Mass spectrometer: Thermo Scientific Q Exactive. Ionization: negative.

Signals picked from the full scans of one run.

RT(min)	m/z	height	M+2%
8.23	135.045	1.1e5	-
8.23	228.160	7.6e4	-
8.23	217.836	7.4e4	-
8.23	519.075	5.3e4	-
8.24	212.093	1.2e5	-
8.24	173.045	9.9e4	-
8.24	350.040	8.7e4	-
8.26	134.865	3.8e5	-
8.26	129.019	3.8e5	-
8.26	223.798	2.1e5	-
8.26	215.837	1.7e5	-
8.26	132.966	1.6e5	-
8.26	169.849	1.4e5	-
8.26	173.956	1.1e5	-
8.26	784.150	6.7e4	-
8.26	136.862	5.5e4	-
8.26	256.083	5.5e4	-
8.27	214.833	3.5e5	-
8.27	171.958	2.7e5	-
8.27	221.800	2.3e5	-
8.27	136.863	1.9e5	-
8.27	217.992	1.6e5	-
8.27	118.994	1.4e5	-
8.27	245.845	1.0e5	-
8.27	174.041	8.6e4	-
8.27	250.992	4.9e4	-
8.28	119.077	2.8e5	-
8.28	141.071	2.0e5	-
8.28	155.874	1.8e5	-
8.28	136.892	6.8e4	-
8.28	236.953	5.2e4	-
8.28	130.931	4.9e4	-
8.28	215.936	4.7e4	-
8.29	212.835	4.0e5	-
8.29	103.040	3.9e5	-
8.29	134.866	2.5e5	-
8.29	99.926	1.9e5	-
8.29	143.915	1.8e5	-
8.29	238.877	1.1e5	-
8.29	167.851	9.4e4	-
8.29	125.945	8.8e4	-
8.29	76.012	7.1e4	-
8.29	157.872	6.1e4	-
8.29	366.990	4.8e4	-
8.30	158.939	2.5e5	-
8.30	134.895	2.0e5	-
8.30	225.796	1.3e5	-
8.30	236.879	1.2e5	-
8.30	216.830	1.2e5	-
8.30	160.935	6.9e4	-
8.30	96.009	4.4e4	-
8.31	135.045	1.0e5	-
8.31	224.803	9.2e4	-
8.31	254.947	5.4e4	-
8.31	84.028	5.3e4	-
8.31	157.871	4.9e4	-
8.32	122.025	4.0e5	-
8.32	247.843	1.0e5	-
8.32	147.043	9.5e4	-
8.32	164.072	9.5e4	-
8.32	124.899	6.9e4	-
8.32	105.936	5.6e4	-
8.32	115.921	5.2e4	-
8.32	269.212	4.8e4	-
8.33	123.857	1.0e5	-
8.34	141.030	4.7e4	-
8.34	137.905	4.5e4	-
8.35	140.964	1.6e5	-
8.35	123.858	1.0e5	-
8.36	106.986	1.1e5	-
8.36	177.040	9.8e4	-
8.36	125.855	7.6e4	-
8.36	457.155	6.8e4	-
8.36	479.137	4.9e4	-
8.37	337.063	2.8e5	-
8.37	310.102	1.8e5	-
8.37	595.203	7.5e4	-
8.37	617.185	5.3e4	-
8.38	228.049	4.0e5	-
8.38	209.041	3.9e5	-
8.38	150.921	3.0e5	-
8.38	141.071	1.5e5	-
8.38	147.043	1.5e5	-
8.38	145.014	9.1e4	-
8.38	92.011	8.6e4	-
8.38	123.947	8.6e4	-
8.38	125.946	6.6e4	-
8.39	293.099	2.7e5	-
8.39	191.020	1.2e5	-
8.39	245.971	1.1e5	-
8.39	261.986	9.8e4	-
8.39	159.030	9.8e4	-
8.39	128.939	9.1e4	-
8.39	104.007	8.4e4	-
8.39	484.116	7.4e4	-
8.39	182.009	6.9e4	-
8.39	93.035	6.6e4	-
8.40	475.111	2.3e5	-
8.40	191.056	6.7e4	-
8.40	113.061	5.0e4	-
8.41	158.090	6.2e4	-
8.42	497.093	1.5e5	-
8.42	152.919	1.3e5	-
8.43	132.965	4.5e5	-
8.43	133.063	4.4e5	-
8.43	173.056	3.2e5	-
8.43	304.061	1.7e5	-
8.43	305.045	9.6e4	-
8.43	664.117	8.9e4	-
8.43	303.094	4.4e4	-
8.44	262.093	6.6e4	-
8.44	107.036	4.4e4	-
8.45	288.109	8.9e4	-
8.45	106.025	7.6e4	-
8.47	107.994	8.5e4	-
8.48	118.993	2.7e5	-
8.49	103.040	3.8e5	-
8.49	635.142	3.1e5	9
8.49	321.087	2.4e5	-
8.49	369.072	1.7e5	-
8.49	307.075	1.7e5	-
8.49	307.073	1.5e5	-
8.49	235.991	1.5e5	-
8.49	288.066	7.1e4	-
8.49	195.014	4.9e4	-
8.49	228.099	4.9e4	-
8.49	920.243	4.6e4	-
8.49	97.029	4.4e4	-
8.50	272.089	3.8e5	-
8.50	72.993	3.4e5	-
8.50	279.035	2.7e5	-
8.50	119.077	2.7e5	-
8.50	657.124	1.1e5	-
8.50	361.996	1.0e5	-
8.50	344.032	8.7e4	-
8.50	275.021	8.4e4	-
8.50	254.078	5.9e4	-
8.50	267.036	5.1e4	-
8.50	942.225	4.7e4	-
8.50	314.965	4.6e4	-
8.50	964.206	4.4e4	-
8.50	87.009	4.1e5	-
8.51	278.038	7.3e4	-
8.52	132.964	2.8e5	-
8.52	105.019	7.0e4	-
8.53	133.037	4.6e4	-
8.54	330.054	5.3e4	-
8.54	679.106	5.2e4	-
8.55	135.045	1.1e5	-
8.55	314.946	1.0e5	-
8.56	133.063	4.4e5	-
8.57	247.971	2.3e5	-
8.57	249.966	9.2e4	-
8.57	205.071	8.2e4	-
8.58	217.992	1.9e5	-
8.58	133.032	1.0e5	-
8.59	88.040	2.6e5	-
8.59	461.096	5.3e4	-
8.59	372.022	4.5e4	-
8.61	391.054	1.6e5	-
8.61	135.045	1.3e5	-
8.61	217.007	1.3e5	-
8.61	410.061	6.6e4	-
8.61	95.952	6.2e4	-
8.62	132.966	1.9e5	-
8.62	142.051	6.4e4	-
8.63	119.076	2.7e5	-
8.63	214.033	5.5e4	-
8.64	182.043	1.2e5	-
8.65	403.555	1.2e5	-
8.66	123.946	8.7e4	-
8.66	125.945	6.8e4	-
8.67	262.093	1.0e5	-
8.67	106.024	8.5e4	-
8.67	236.015	6.1e4	-
8.68	121.039	3.2e5	-
8.68	350.040	1.9e5	-
8.68	413.036	1.3e5	-
8.68	221.800	1.1e5	-
8.68	223.798	1.0e5	-
8.68	203.067	5.9e4	-
8.68	130.938	5.0e4	-
8.71	140.964	1.5e5	-
8.71	123.858	8.0e4	-
8.71	174.932	6.8e4	-
8.71	125.855	6.2e4	-
8.72	154.012	5.5e4	-
8.72	148.952	5.1e4	-
8.72	182.989	5.0e4	-
8.72	228.932	4.8e4	-
8.73	201.025	4.5e5	-
8.73	145.971	5.0e4	-
8.74	135.045	1.1e5	-
8.75	157.872	4.8e4	-
8.77	386.033	5.4e4	-
8.78	246.981	7.2e4	-
8.78	105.019	5.8e4	-
8.79	207.945	6.1e4	-
8.79	188.939	5.7e4	-
8.80	181.009	1.9e5	-
8.80	162.960	1.0e5	-
8.80	204.970	1.0e5	-
8.80	278.000	8.1e4	-
8.80	101.981	7.1e4	-
8.80	125.946	5.8e4	-
8.81	143.991	2.4e5	-
8.81	148.906	2.0e5	-
8.83	119.018	4.8e5	-
8.83	174.992	9.5e4	-
8.86	124.984	1.7e5	-
8.86	134.866	1.6e5	-
8.86	175.036	1.4e5	-
8.86	133.064	5.1e4	-
8.87	403.555	2.2e5	-
8.87	426.026	9.5e4	-
8.87	402.082	4.9e4	-
8.88	155.874	1.3e5	-
8.88	135.045	1.1e5	-
8.88	96.990	8.4e4	-
8.88	326.097	7.7e4	-
8.88	448.008	5.5e4	-
8.89	132.868	4.2e5	-
8.89	203.023	7.5e4	-
8.90	119.017	4.8e5	-
8.90	136.863	1.2e5	-
8.90	96.930	7.9e4	-
8.92	119.077	2.4e5	-
8.92	141.071	1.5e5	-
8.92	123.946	8.0e4	-
8.92	106.025	7.6e4	-
8.93	134.865	2.6e5	-
8.94	200.945	2.5e5	-
8.94	135.045	1.0e5	-
8.94	203.919	7.3e4	-
8.94	282.948	6.0e4	-
8.98	235.953	1.5e5	-
8.98	202.026	6.9e4	-
8.99	335.065	2.6e5	-
8.99	224.906	4.5e4	-
9.00	158.934	5.8e4	-
9.00	157.976	5.3e4	-
9.01	181.938	3.1e5	-
9.01	118.994	2.2e5	-
9.01	96.930	1.3e5	-
9.01	236.988	1.3e5	-
9.01	305.045	5.2e4	-
9.01	301.887	5.1e4	-
9.02	119.077	2.3e5	-
9.02	260.873	1.0e5	-
9.02	216.919	4.4e4	-
9.03	178.963	2.5e5	-
9.03	138.971	8.8e4	-
9.04	143.915	2.9e5	-
9.04	118.942	2.8e5	-
9.04	189.052	9.6e4	-
9.04	358.841	7.1e4	-
9.04	187.905	5.4e4	-
9.05	174.937	4.9e5	-
9.05	336.859	2.2e5	-
9.05	238.891	2.1e5	-
9.05	314.877	1.4e5	-
9.05	181.014	1.1e5	-
9.05	456.808	1.0e5	-
9.05	154.966	6.1e4	-
9.05	492.879	5.4e4	-
9.06	97.959	2.9e5	-
9.06	118.993	2.7e5	-
9.06	179.882	1.1e5	-
9.06	218.905	1.0e5	-
9.06	259.839	1.0e5	-
9.06	195.927	9.8e4	-
9.06	176.917	6.4e4	-
9.06	105.019	5.7e4	-
9.07	196.885	3.1e5	-
9.07	196.931	1.1e5	-
9.07	247.843	5.9e4	-
9.08	252.915	1.6e5	-
9.08	232.883	4.9e4	-
9.09	404.044	2.4e5	11
9.09	96.991	1.9e5	-
9.09	105.955	1.8e5	-
9.09	135.045	1.0e5	-
9.09	208.952	9.6e4	-
9.09	270.925	9.6e4	-
9.09	245.845	6.9e4	-
9.10	106.025	4.9e4	-
9.10	230.934	4.7e4	-
9.11	343.091	7.0e4	-
9.12	165.019	2.7e5	-
9.12	210.910	1.8e5	-
9.13	119.018	4.7e5	-
9.15	173.981	1.4e5	-
9.15	235.953	1.1e5	-
9.15	187.061	6.1e4	-
9.16	175.061	7.5e4	-
9.17	146.966	4.3e5	-
9.17	192.988	6.5e4	-
9.19	158.009	4.4e4	-
9.20	141.071	8.1e4	-
9.20	766.108	6.0e4	-
9.21	383.052	1.4e5	-
9.22	440.132	1.9e5	-
9.23	219.562	3.3e5	-
9.23	118.993	2.0e5	-
9.24	119.077	2.4e5	-
9.24	628.056	1.1e5	-
9.28	168.991	4.5e5	-
9.28	253.009	1.4e5	-
9.28	341.004	1.3e5	-
9.28	355.088	7.7e4	-
9.29	270.003	3.5e5	-
9.29	343.020	2.2e5	-
9.29	268.916	2.1e5	-
9.29	268.974	1.1e5	-
9.29	231.986	5.9e4	-
9.30	217.072	7.1e4	-
9.30	290.099	5.1e4	-
9.30	834.114	4.9e4	-
9.30	247.046	4.8e4	-
9.31	234.002	3.3e5	-
9.31	135.045	1.0e5	-
9.31	261.001	6.4e4	-
9.32	540.053	2.8e5	-
9.32	196.895	1.1e5	-
9.32	271.932	9.1e4	-
9.32	478.090	4.7e4	-
9.33	159.939	1.3e5	-
9.33	535.037	9.0e4	-
9.33	255.984	5.9e4	-
9.33	248.984	5.2e4	-
9.34	160.935	1.6e5	-
9.35	105.955	1.6e5	-
9.35	115.921	1.3e5	-
9.36	271.998	1.5e5	-
9.36	135.895	9.3e4	-
9.37	136.892	2.6e5	-
9.38	161.913	3.5e5	-
9.38	148.906	1.3e5	-
9.38	148.952	5.5e4	-
9.39	99.926	3.6e5	-
9.39	117.929	3.6e5	-
9.39	317.099	8.4e4	-
9.39	132.900	4.6e4	-
9.40	114.934	1.8e5	-
9.40	337.001	1.0e5	-
9.41	118.927	9.6e4	-
9.42	106.041	2.4e5	-
9.42	229.012	1.1e5	-
9.43	613.140	3.0e5	-
9.43	156.998	1.2e5	-
9.43	192.911	7.7e4	-
9.43	563.183	5.8e4	-
9.43	221.060	4.7e4	-
9.44	148.906	1.5e5	-
9.45	123.947	4.9e4	-
9.48	136.863	5.1e4	-
9.49	289.068	9.6e4	-
9.49	345.010	5.7e4	-
9.49	123.946	5.6e4	-
9.50	135.045	1.1e5	-
9.50	162.893	6.2e4	-
9.50	547.121	5.9e4	-
9.50	422.954	5.2e4	-
9.50	386.024	5.1e4	-
9.50	405.031	4.6e4	-
9.51	111.009	3.5e5	-
9.51	118.993	2.3e5	-
9.53	587.029	2.6e5	-
9.54	282.020	1.1e5	-
9.54	236.023	7.1e4	-
9.54	240.871	6.1e4	-
9.56	203.056	2.3e5	-
9.56	136.863	5.2e4	-
9.57	189.040	1.3e5	-
9.58	140.963	8.5e4	-
9.59	135.045	1.1e5	-
9.60	92.025	5.8e4	-
9.62	175.025	2.0e5	-
9.64	445.053	1.7e5	-
9.65	119.076	2.2e5	-
9.67	154.062	3.6e5	-
9.68	356.103	9.6e4	-
9.68	319.089	5.7e4	-
9.68	187.025	4.5e4	-
9.68	217.119	4.4e4	-
9.69	236.953	2.6e5	-
9.69	297.107	1.5e5	-
9.69	304.061	9.3e4	-
9.71	272.883	8.3e4	-
9.71	354.061	7.3e4	-
9.73	205.035	1.8e5	-
9.73	171.910	4.6e4	-
9.74	195.906	2.0e5	-
9.74	118.994	1.8e5	-
9.75	148.906	1.7e5	-
9.75	229.012	9.3e4	-
9.78	190.036	8.9e4	-
9.79	448.004	1.4e5	-
9.79	261.073	6.1e4	-
9.81	148.906	1.7e5	-
